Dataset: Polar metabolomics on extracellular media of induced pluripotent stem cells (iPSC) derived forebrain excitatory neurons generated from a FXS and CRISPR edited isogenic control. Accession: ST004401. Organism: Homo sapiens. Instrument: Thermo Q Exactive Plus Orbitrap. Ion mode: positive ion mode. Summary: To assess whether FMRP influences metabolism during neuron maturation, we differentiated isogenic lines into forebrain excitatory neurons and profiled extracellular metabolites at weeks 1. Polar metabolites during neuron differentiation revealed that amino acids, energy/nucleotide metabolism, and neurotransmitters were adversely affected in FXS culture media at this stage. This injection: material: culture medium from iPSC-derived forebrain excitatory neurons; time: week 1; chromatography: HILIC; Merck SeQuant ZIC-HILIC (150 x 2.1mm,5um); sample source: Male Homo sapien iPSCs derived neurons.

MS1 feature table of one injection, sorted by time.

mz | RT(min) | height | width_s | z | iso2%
126.074 | 6.25 | 5.0e4 | 16 | - | -
192.102 | 6.25 | 4.8e4 | 19 | - | -
181.097 | 6.25 | 4.5e4 | 19 | - | -
328.160 | 6.25 | 3.6e4 | 10 | - | -
97.076 | 6.28 | 4.3e5 | 20 | - | -
115.123 | 6.28 | 3.7e5 | 39 | - | -
110.072 | 6.28 | 3.3e5 | 39 | - | -
85.077 | 6.28 | 1.2e5 | 36 | - | -
110.060 | 6.28 | 1.2e5 | 29 | - | -
200.184 | 6.28 | 1.2e5 | 42 | - | -
405.199 | 6.28 | 8.7e4 | 20 | - | -
295.100 | 6.28 | 7.0e4 | 19 | - | -
428.275 | 6.28 | 6.6e4 | 17 | - | -
120.066 | 6.28 | 5.5e4 | 19 | - | -
451.197 | 6.28 | 5.4e4 | 9 | - | -
100.040 | 6.28 | 5.3e4 | 19 | - | -
282.120 | 6.28 | 5.3e4 | 6 | - | -
137.984 | 6.28 | 5.2e4 | 9 | - | -
155.093 | 6.28 | 4.9e4 | 10 | - | -
162.112 | 6.30 | 4.5e5 | 16 | - | -
164.067 | 6.30 | 2.1e5 | 52 | - | -
228.232 | 6.30 | 1.0e5 | 43 | - | -
154.097 | 6.30 | 9.4e4 | 42 | - | -
126.055 | 6.30 | 9.1e4 | 30 | - | -
215.081 | 6.30 | 8.2e4 | 30 | - | -
147.055 | 6.30 | 7.2e4 | 26 | - | -
212.033 | 6.30 | 6.3e4 | 14 | - | -
82.014 | 6.30 | 5.8e4 | 23 | - | -
416.373 | 6.30 | 4.9e4 | 16 | - | -
122.007 | 6.30 | 3.8e4 | 9 | - | -
128.954 | 6.32 | 3.9e5 | 16 | - | -
193.134 | 6.32 | 2.5e5 | 45 | - | -
149.023 | 6.32 | 2.4e5 | 43 | - | -
140.082 | 6.32 | 2.2e5 | 32 | - | -
148.097 | 6.32 | 1.7e5 | 30 | - | -
145.097 | 6.32 | 1.6e5 | 47 | - | -
143.082 | 6.32 | 1.4e5 | 37 | - | -
101.071 | 6.32 | 1.2e5 | 46 | - | -
166.098 | 6.32 | 9.1e4 | 25 | - | -
122.081 | 6.32 | 8.3e4 | 26 | - | -
157.989 | 6.32 | 8.2e4 | 27 | - | -
134.071 | 6.32 | 8.0e4 | 29 | - | -
167.093 | 6.32 | 7.0e4 | 27 | - | -
329.064 | 6.32 | 5.9e4 | 25 | - | -
245.056 | 6.32 | 5.6e4 | 23 | - | -
105.066 | 6.32 | 4.2e4 | 10 | - | -
137.059 | 6.32 | 3.8e4 | 12 | - | -
115.964 | 6.32 | 3.6e4 | 12 | - | -
166.065 | 6.32 | 3.4e4 | 14 | - | -
176.092 | 6.35 | 4.5e5 | 22 | - | -
161.092 | 6.35 | 1.1e5 | 43 | - | -
250.093 | 6.35 | 1.0e5 | 37 | - | -
203.082 | 6.35 | 8.2e4 | 29 | - | -
148.087 | 6.35 | 7.6e4 | 26 | - | -
193.118 | 6.35 | 7.4e4 | 12 | - | -
236.149 | 6.35 | 6.9e4 | 10 | - | -
128.107 | 6.35 | 6.8e4 | 16 | - | -
149.071 | 6.35 | 6.2e4 | 26 | - | -
142.098 | 6.35 | 4.3e4 | 19 | - | -
165.139 | 6.35 | 4.0e4 | 20 | - | -
152.107 | 6.35 | 3.8e4 | 10 | - | -
446.168 | 6.35 | 3.7e4 | 14 | - | -
244.098 | 6.35 | 3.3e4 | 17 | - | -
129.102 | 6.37 | 4.1e5 | 26 | - | -
190.051 | 6.37 | 3.5e5 | 30 | - | -
294.599 | 6.37 | 2.9e5 | 16 | - | -
145.134 | 6.37 | 2.7e5 | 37 | - | -
199.087 | 6.37 | 1.7e5 | 37 | - | -
220.040 | 6.37 | 1.5e5 | 29 | - | -
204.066 | 6.37 | 1.5e5 | 39 | - | -
124.041 | 6.37 | 9.7e4 | 29 | - | -
151.087 | 6.37 | 7.9e4 | 29 | - | -
221.074 | 6.37 | 7.4e4 | 10 | - | -
261.031 | 6.37 | 7.2e4 | 27 | - | -
161.071 | 6.37 | 6.7e4 | 25 | - | -
220.056 | 6.37 | 5.8e4 | 6 | - | -
195.113 | 6.37 | 4.5e4 | 17 | - | -
111.056 | 6.40 | 4.2e5 | 14 | - | -
186.112 | 6.40 | 2.7e5 | 32 | - | -
146.980 | 6.40 | 2.1e5 | 36 | - | -
198.080 | 6.40 | 1.9e5 | 39 | - | -
212.084 | 6.40 | 1.4e5 | 23 | - | -
152.082 | 6.40 | 1.1e5 | 29 | - | -
161.096 | 6.40 | 9.4e4 | 37 | - | -
237.196 | 6.40 | 9.2e4 | 43 | - | -
202.043 | 6.40 | 6.9e4 | 6 | - | -
192.138 | 6.40 | 6.3e4 | 27 | - | -
164.082 | 6.40 | 5.5e4 | 25 | - | -
154.134 | 6.40 | 5.0e4 | 17 | - | -
154.123 | 6.40 | 3.9e4 | 17 | - | -
130.086 | 6.42 | 4.5e5 | 30 | - | -
588.190 | 6.42 | 3.0e5 | 17 | 1 | -
152.057 | 6.42 | 2.5e5 | 14 | - | -
75.100 | 6.42 | 2.4e5 | 43 | - | -
122.071 | 6.42 | 2.2e5 | 37 | - | -
174.039 | 6.42 | 2.2e5 | 16 | - | -
84.081 | 6.42 | 1.5e5 | 43 | - | -
118.065 | 6.42 | 1.5e5 | 16 | - | -
149.082 | 6.42 | 1.1e5 | 33 | - | -
188.128 | 6.42 | 8.9e4 | 26 | - | -
185.071 | 6.42 | 7.8e4 | 13 | - | -
155.081 | 6.42 | 7.4e4 | 22 | - | -
138.103 | 6.42 | 6.3e4 | 27 | - | -
191.081 | 6.42 | 5.5e4 | 20 | - | -
197.129 | 6.42 | 5.3e4 | 14 | - | -
178.108 | 6.42 | 5.2e4 | 9 | - | -
181.108 | 6.42 | 4.9e4 | 22 | - | -
220.119 | 6.42 | 3.8e4 | 10 | - | -
182.085 | 6.45 | 4.2e5 | 35 | - | -
113.071 | 6.45 | 3.7e5 | 33 | - | -
223.075 | 6.45 | 1.7e5 | 47 | - | -
127.050 | 6.45 | 1.7e5 | 13 | - | -
186.124 | 6.45 | 1.5e5 | 46 | - | -
154.053 | 6.45 | 1.5e5 | 22 | - | -
228.086 | 6.45 | 1.4e5 | 12 | - | -
320.143 | 6.45 | 1.4e5 | 16 | - | -
383.217 | 6.45 | 1.3e5 | 22 | - | -
212.106 | 6.45 | 1.3e5 | 6 | - | -
336.120 | 6.45 | 1.3e5 | 16 | - | -
285.148 | 6.45 | 1.2e5 | 14 | - | -
207.107 | 6.45 | 1.1e5 | 35 | - | -
127.123 | 6.45 | 1.0e5 | 33 | - | -
139.098 | 6.45 | 9.1e4 | 27 | - | -
215.094 | 6.45 | 9.1e4 | 22 | - | -
280.121 | 6.45 | 9.1e4 | 9 | - | -
137.107 | 6.45 | 8.1e4 | 25 | - | -
356.184 | 6.45 | 7.6e4 | 10 | - | -
209.128 | 6.45 | 7.6e4 | 26 | - | -
123.092 | 6.45 | 7.4e4 | 27 | - | -
170.092 | 6.45 | 7.2e4 | 22 | - | -
229.097 | 6.45 | 6.5e4 | 25 | - | -
185.092 | 6.45 | 5.8e4 | 10 | - | -
236.164 | 6.45 | 5.0e4 | 10 | - | -
163.087 | 6.45 | 3.5e4 | 7 | - | -
222.116 | 6.47 | 3.2e5 | 22 | - | -
144.102 | 6.47 | 2.3e5 | 64 | - | -
150.077 | 6.47 | 8.4e4 | 39 | - | -
142.123 | 6.47 | 8.0e4 | 29 | - | -
252.144 | 6.47 | 5.6e4 | 22 | - | -
156.077 | 6.49 | 3.1e5 | 45 | - | -
118.096 | 6.49 | 1.6e5 | 11 | - | -
139.123 | 6.49 | 1.3e5 | 45 | - | -
189.123 | 6.49 | 1.2e5 | 14 | - | -
301.110 | 6.49 | 1.1e5 | 11 | - | -
169.134 | 6.49 | 7.6e4 | 27 | - | -
351.143 | 6.49 | 7.1e4 | 9 | - | -
96.064 | 6.49 | 6.8e4 | 27 | - | -
104.037 | 6.49 | 4.8e4 | 17 | - | -
245.161 | 6.52 | 2.5e5 | 14 | - | -
356.218 | 6.52 | 2.5e5 | 17 | - | -
257.147 | 6.52 | 2.5e5 | 14 | - | -
500.296 | 6.52 | 1.7e5 | 16 | - | -
190.144 | 6.52 | 1.7e5 | 17 | - | -
139.087 | 6.52 | 1.3e5 | 47 | - | -
260.113 | 6.52 | 1.3e5 | 13 | - | -
265.111 | 6.52 | 1.0e5 | 13 | - | -
405.116 | 6.52 | 1.0e5 | 9 | - | -
128.082 | 6.52 | 9.1e4 | 32 | - | -
288.192 | 6.52 | 7.5e4 | 20 | - | -
198.124 | 6.52 | 6.9e4 | 16 | - | -
228.123 | 6.52 | 5.4e4 | 14 | - | -
298.161 | 6.54 | 4.1e5 | 14 | 1 | -
76.095 | 6.54 | 3.9e5 | 14 | - | -
315.062 | 6.54 | 8.5e4 | 7 | - | -
196.064 | 6.54 | 7.7e4 | 12 | - | -
314.138 | 6.56 | 4.2e5 | 14 | - | -
374.213 | 6.56 | 4.2e5 | 11 | 1 | -
222.108 | 6.56 | 3.1e5 | 17 | - | -
238.086 | 6.56 | 3.1e5 | 14 | - | -
293.080 | 6.56 | 2.1e5 | 11 | - | -
222.097 | 6.56 | 1.6e5 | 14 | - | -
126.103 | 6.56 | 7.1e4 | 35 | - | -
96.081 | 6.59 | 3.3e5 | 16 | - | -
136.022 | 6.59 | 1.9e5 | 10 | - | -
313.067 | 6.59 | 1.8e5 | 11 | - | -
221.092 | 6.59 | 1.5e5 | 20 | - | -
155.154 | 6.59 | 1.3e5 | 10 | - | -
365.207 | 6.59 | 1.1e5 | 37 | - | -
256.097 | 6.59 | 1.0e5 | 9 | - | -
272.020 | 6.59 | 8.4e4 | 6 | - | -
72.101 | 6.61 | 2.0e5 | 13 | - | -
470.143 | 6.61 | 2.0e5 | 10 | - | -
277.191 | 6.61 | 1.4e5 | 17 | - | -
174.072 | 6.61 | 1.1e5 | 10 | - | -
313.176 | 6.61 | 9.6e4 | 43 | - | -
347.074 | 6.61 | 6.8e4 | 7 | - | -
300.105 | 6.64 | 3.8e5 | 14 | - | -
118.099 | 6.64 | 3.3e5 | 10 | - | -
100.076 | 6.64 | 2.6e5 | 20 | - | -
330.116 | 6.64 | 2.5e5 | 16 | - | -
72.076 | 6.64 | 2.4e5 | 13 | - | -
72.087 | 6.64 | 2.3e5 | 13 | - | -
196.058 | 6.66 | 2.4e5 | 13 | - | -
188.092 | 6.66 | 2.2e5 | 13 | - | -
256.059 | 6.66 | 1.8e5 | 13 | - | -
88.022 | 6.66 | 1.7e5 | 19 | - | -
354.169 | 6.68 | 3.6e5 | 20 | - | -
217.154 | 6.68 | 1.2e5 | 10 | - | -
289.069 | 6.68 | 9.1e4 | 7 | - | -
172.133 | 6.71 | 1.5e5 | 10 | - | -
